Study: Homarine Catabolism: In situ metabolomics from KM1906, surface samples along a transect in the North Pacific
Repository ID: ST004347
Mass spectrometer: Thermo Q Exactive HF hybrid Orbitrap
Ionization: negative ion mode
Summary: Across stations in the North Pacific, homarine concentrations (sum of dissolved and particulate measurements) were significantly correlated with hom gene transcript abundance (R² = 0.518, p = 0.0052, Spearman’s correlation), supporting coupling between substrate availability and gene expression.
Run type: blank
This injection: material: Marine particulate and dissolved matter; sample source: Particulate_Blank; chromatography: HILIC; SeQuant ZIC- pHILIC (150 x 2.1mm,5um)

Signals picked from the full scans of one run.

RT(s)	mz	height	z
138	199.097	2.4e5	-
138	171.065	1.7e5	-
138	187.097	1.6e5	-
138	215.092	1.6e5	-
138	312.171	1.3e5	-
138	133.991	1.1e5	-
138	197.081	9.9e4	-
138	99.044	8.7e4	-
138	127.075	7.9e4	-
138	97.028	5.2e4	-
139	243.160	2.4e5	-
139	121.075	1.9e5	-
139	151.039	1.4e5	-
139	169.097	1.1e5	-
139	122.071	1.0e5	-
139	63.961	6.5e4	-
139	157.050	6.3e4	-
140	212.236	7.9e4	-
140	63.991	3.7e4	-
141	75.008	2.9e5	-
141	212.017	1.4e5	-
141	255.992	9.5e4	-
141	165.018	7.9e4	-
141	152.034	5.6e4	-
142	102.055	1.8e5	-
142	98.024	1.4e5	-
142	300.979	1.4e5	-
142	76.990	1.3e5	-
142	140.965	1.1e5	-
142	137.035	5.0e4	-
142	72.008	4.5e4	-
143	173.957	2.1e5	-
143	75.993	9.2e4	-
143	99.019	3.8e4	-
144	232.924	2.9e5	-
144	186.113	2.7e5	-
144	155.946	8.7e4	-
144	117.055	7.4e4	-
144	146.024	6.5e4	-
145	114.935	2.1e5	-
145	167.057	1.2e5	-
145	471.943	8.0e4	-
145	68.013	7.6e4	-
145	288.909	7.3e4	-
145	233.924	7.2e4	-
146	134.960	1.3e5	-
146	195.905	8.4e4	-
146	158.016	5.8e4	-
147	257.989	8.7e4	-
147	234.921	6.2e4	-
148	80.011	9.4e4	-
148	283.630	5.9e4	-
149	61.115	1.4e5	-
149	212.876	1.3e5	-
149	165.018	7.2e4	-
149	156.943	6.8e4	-
149	188.092	6.4e4	-
150	134.972	6.3e4	-
150	120.056	1.4e5	-
150	116.933	1.3e5	-
150	79.956	5.8e4	-
150	165.040	5.0e4	-
151	208.934	3.0e5	-
151	339.904	1.6e5	-
151	93.017	6.0e4	-
152	337.906	3.1e5	-
152	123.901	9.8e4	-
153	114.935	2.6e5	-
153	227.115	9.9e4	-
153	178.026	6.7e4	-
153	123.976	3.9e4	-
154	132.056	3.1e5	-
154	91.029	3.0e5	-
154	92.024	2.7e5	-
154	65.013	2.0e5	-
154	65.997	1.6e5	-
154	148.051	1.4e5	-
154	123.055	1.4e5	-
154	82.029	1.3e5	-
154	298.957	1.3e5	-
154	105.045	1.2e5	-
154	136.050	1.1e5	-
154	133.051	1.1e5	-
154	134.035	1.1e5	-
154	150.066	9.8e4	-
154	163.062	9.4e4	-
154	110.035	8.9e4	-
154	114.019	8.7e4	-
154	130.040	8.5e4	-
154	206.046	5.5e4	-
155	82.040	2.3e5	-
155	174.954	1.4e5	-
155	157.051	7.2e4	-
155	265.148	6.9e4	-
155	100.039	4.8e4	-
156	376.934	1.4e5	-
156	212.018	1.2e5	-
156	135.035	6.7e4	-
157	248.080	7.7e4	-
157	107.049	6.2e4	-
